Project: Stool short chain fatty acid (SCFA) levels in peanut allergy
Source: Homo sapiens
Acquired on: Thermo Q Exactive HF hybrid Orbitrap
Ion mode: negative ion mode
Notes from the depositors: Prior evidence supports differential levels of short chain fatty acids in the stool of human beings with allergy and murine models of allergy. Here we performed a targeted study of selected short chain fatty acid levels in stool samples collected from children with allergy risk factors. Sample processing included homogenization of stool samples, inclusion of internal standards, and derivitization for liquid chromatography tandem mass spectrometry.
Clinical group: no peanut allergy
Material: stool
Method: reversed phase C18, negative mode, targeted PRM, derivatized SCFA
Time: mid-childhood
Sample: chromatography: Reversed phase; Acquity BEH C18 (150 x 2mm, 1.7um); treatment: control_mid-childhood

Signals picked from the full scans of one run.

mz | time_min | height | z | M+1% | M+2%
232.9148 | 4.39 | 2.3e4 | - | - | -
207.9844 | 4.39 | 1.8e4 | - | - | -
253.9037 | 4.39 | 8.8e3 | - | - | -
180.9221 | 4.39 | 8.5e3 | - | - | -
430.0936 | 4.39 | 8.0e3 | - | - | -
232.8588 | 4.39 | 7.3e3 | - | - | -
248.9803 | 4.39 | 6.8e3 | - | - | -
207.8900 | 4.39 | 6.6e3 | - | - | -
293.8851 | 4.40 | 3.4e4 | - | - | -
420.8599 | 4.40 | 1.8e4 | - | - | -
355.8939 | 4.40 | 8.6e3 | - | - | -
310.8875 | 4.40 | 8.2e3 | - | - | -
214.0484 | 4.40 | 7.5e3 | - | - | -
236.9121 | 4.40 | 1.2e4 | - | - | -
231.8712 | 4.40 | 1.1e4 | - | - | -
327.8596 | 4.40 | 8.3e3 | - | - | -
253.8268 | 4.40 | 7.5e3 | - | - | -
166.9426 | 4.40 | 6.2e3 | - | - | -
259.9340 | 4.40 | 6.0e3 | - | - | -
254.9171 | 4.41 | 8.9e3 | - | - | -
259.8824 | 4.41 | 8.3e3 | - | - | -
333.9297 | 4.41 | 7.0e3 | - | - | -
403.8788 | 4.42 | 1.5e4 | - | - | -
174.9153 | 4.42 | 6.6e3 | - | - | -
201.8017 | 4.42 | 2.4e4 | - | - | -
283.9471 | 4.42 | 2.3e4 | - | - | -
174.8282 | 4.42 | 8.5e3 | - | - | -
298.9404 | 4.42 | 8.2e3 | - | - | -
375.8439 | 4.42 | 6.4e3 | - | - | -
358.8106 | 4.43 | 1.2e4 | - | - | -
159.9384 | 4.43 | 1.1e4 | - | - | -
369.9060 | 4.43 | 9.0e3 | - | - | -
173.0813 | 4.43 | 8.7e3 | - | - | -
276.8798 | 4.43 | 6.5e3 | - | - | -
238.8699 | 4.43 | 6.5e3 | - | - | -
228.9635 | 4.43 | 8.7e3 | - | - | -
194.0567 | 4.43 | 8.0e3 | - | - | -
259.9098 | 4.43 | 7.0e3 | - | - | -
334.8809 | 4.43 | 1.0e4 | - | - | -
172.8314 | 4.43 | 8.4e3 | - | - | -
267.9531 | 4.43 | 7.0e3 | - | - | -
212.9106 | 4.44 | 1.3e4 | - | - | -
181.8383 | 4.44 | 9.1e3 | - | - | -
155.8734 | 4.44 | 7.9e3 | - | - | -
319.8879 | 4.44 | 7.8e3 | - | - | -
190.9209 | 4.44 | 7.0e3 | - | - | -
285.0006 | 4.44 | 6.6e3 | - | - | -
304.9175 | 4.44 | 2.2e4 | - | - | -
353.8574 | 4.44 | 1.2e4 | - | - | -
237.8975 | 4.44 | 1.1e4 | - | - | -
191.0191 | 4.44 | 9.8e3 | - | - | -
266.8730 | 4.44 | 8.0e3 | - | - | -
329.9375 | 4.44 | 7.5e3 | - | - | -
312.8339 | 4.44 | 7.3e3 | - | - | -
184.0246 | 4.44 | 6.9e3 | - | - | -
172.8707 | 4.44 | 5.8e3 | - | - | -
295.1051 | 4.45 | 1.3e4 | - | - | -
180.9230 | 4.45 | 7.6e3 | - | - | -
363.8698 | 4.45 | 7.5e3 | - | - | -
205.8922 | 4.45 | 6.8e3 | - | - | -
182.9768 | 4.46 | 5.9e3 | - | - | -
197.0564 | 4.46 | 6.0e3 | - | - | -
191.9304 | 4.47 | 8.7e3 | - | - | -
179.8622 | 4.47 | 7.8e3 | - | - | -
239.1288 | 4.47 | 7.5e3 | - | - | -
255.9512 | 4.47 | 7.4e3 | - | - | -
333.9299 | 4.47 | 6.5e3 | - | - | -
248.9188 | 4.47 | 5.8e3 | - | - | -
295.8820 | 4.47 | 1.3e4 | - | - | -
355.8558 | 4.47 | 7.7e3 | - | - | -
211.9180 | 4.47 | 7.3e3 | - | - | -
311.8752 | 4.47 | 5.9e3 | - | - | -
297.8463 | 4.47 | 7.6e3 | - | - | -
445.8319 | 4.47 | 7.5e3 | - | - | -
351.9011 | 4.47 | 7.1e3 | - | - | -
249.0193 | 4.47 | 6.5e3 | - | - | -
252.8836 | 4.48 | 1.0e4 | - | - | -
336.8911 | 4.48 | 8.0e3 | - | - | -
150.9155 | 4.48 | 6.8e3 | - | - | -
248.9000 | 4.48 | 6.3e3 | - | - | -
266.9241 | 4.48 | 5.9e3 | - | - | -
320.9040 | 4.48 | 9.9e3 | - | - | -
223.9179 | 4.48 | 8.4e3 | - | - | -
236.8575 | 4.48 | 7.0e3 | - | - | -
205.7871 | 4.48 | 6.9e3 | - | - | -
339.9086 | 4.49 | 2.2e4 | - | - | -
341.9060 | 4.49 | 9.7e3 | - | - | -
210.8340 | 4.49 | 7.5e3 | - | - | -
191.9309 | 4.49 | 6.1e3 | - | - | -
236.9443 | 4.49 | 5.7e3 | - | - | -
164.0459 | 4.49 | 5.6e3 | - | - | -
216.8687 | 4.49 | 1.7e4 | - | - | -
219.9310 | 4.49 | 1.7e4 | - | - | -
276.9222 | 4.49 | 9.2e3 | - | - | -
243.8783 | 4.49 | 7.3e3 | - | - | -
276.8796 | 4.49 | 7.3e3 | - | - | -
429.8602 | 4.49 | 7.1e3 | - | - | -
207.7834 | 4.49 | 6.5e3 | - | - | -
310.8875 | 4.49 | 6.4e3 | - | - | -
207.8775 | 4.50 | 1.8e4 | - | - | -
